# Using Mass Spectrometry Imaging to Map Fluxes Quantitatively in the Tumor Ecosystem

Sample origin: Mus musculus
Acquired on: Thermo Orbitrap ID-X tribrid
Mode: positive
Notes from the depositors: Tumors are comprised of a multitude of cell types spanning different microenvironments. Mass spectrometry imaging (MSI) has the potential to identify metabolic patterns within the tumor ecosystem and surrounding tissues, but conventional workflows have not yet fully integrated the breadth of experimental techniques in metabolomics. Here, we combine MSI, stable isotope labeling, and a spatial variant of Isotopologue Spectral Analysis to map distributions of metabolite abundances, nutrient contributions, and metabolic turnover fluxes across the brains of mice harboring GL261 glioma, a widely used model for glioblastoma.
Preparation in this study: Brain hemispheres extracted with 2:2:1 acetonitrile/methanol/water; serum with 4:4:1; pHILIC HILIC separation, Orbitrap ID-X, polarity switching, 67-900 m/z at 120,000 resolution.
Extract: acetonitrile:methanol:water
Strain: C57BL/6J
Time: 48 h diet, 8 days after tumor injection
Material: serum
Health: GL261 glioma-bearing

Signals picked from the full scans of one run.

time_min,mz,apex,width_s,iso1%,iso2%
5.23,259.165,5.9e4,17,-,-
5.23,234.918,5.5e4,9,-,-
5.23,153.091,5.1e4,6,-,-
5.23,137.096,5.1e4,59,-,-
5.23,195.138,4.9e4,19,-,-
5.23,125.107,4.9e4,27,-,-
5.23,680.481,4.7e4,6,-,-
5.23,110.060,4.5e4,25,-,-
5.23,126.055,4.3e4,6,-,-
5.23,376.196,4.2e4,13,-,-
5.23,118.122,4.0e4,71,-,-
5.23,246.134,4.0e4,6,-,-
5.23,204.138,3.8e4,9,-,-
5.23,164.107,3.7e4,23,-,-
5.23,89.060,3.2e4,27,-,-
5.23,172.152,2.8e4,6,-,-
5.23,279.093,2.8e4,6,-,-
5.23,148.097,2.5e4,13,-,-
5.23,334.186,2.3e4,13,-,-
5.27,276.144,1.2e5,11,-,-
5.27,284.099,1.0e5,11,-,-
5.27,306.081,3.7e4,19,-,-
5.27,215.175,1.5e4,57,-,-
5.30,203.183,1.6e4,11,-,-
5.30,163.075,1.1e4,11,-,-
5.34,96.068,1.4e5,11,-,-
5.34,97.076,1.2e5,11,-,-
5.34,125.071,9.7e4,47,-,-
5.34,153.066,7.7e4,15,-,-
5.34,201.102,3.8e4,43,-,-
5.34,139.075,2.6e4,63,-,-
5.34,105.954,2.6e4,9,-,-
5.34,178.107,2.5e4,25,-,-
5.34,125.096,1.9e4,45,-,-
5.37,172.206,1.7e5,27,19,-
5.37,171.090,8.7e4,8,-,-
5.37,334.140,6.0e4,8,-,-
5.37,262.128,5.4e4,13,-,-
5.37,264.109,3.4e4,8,-,-
5.37,263.132,3.1e4,8,-,-
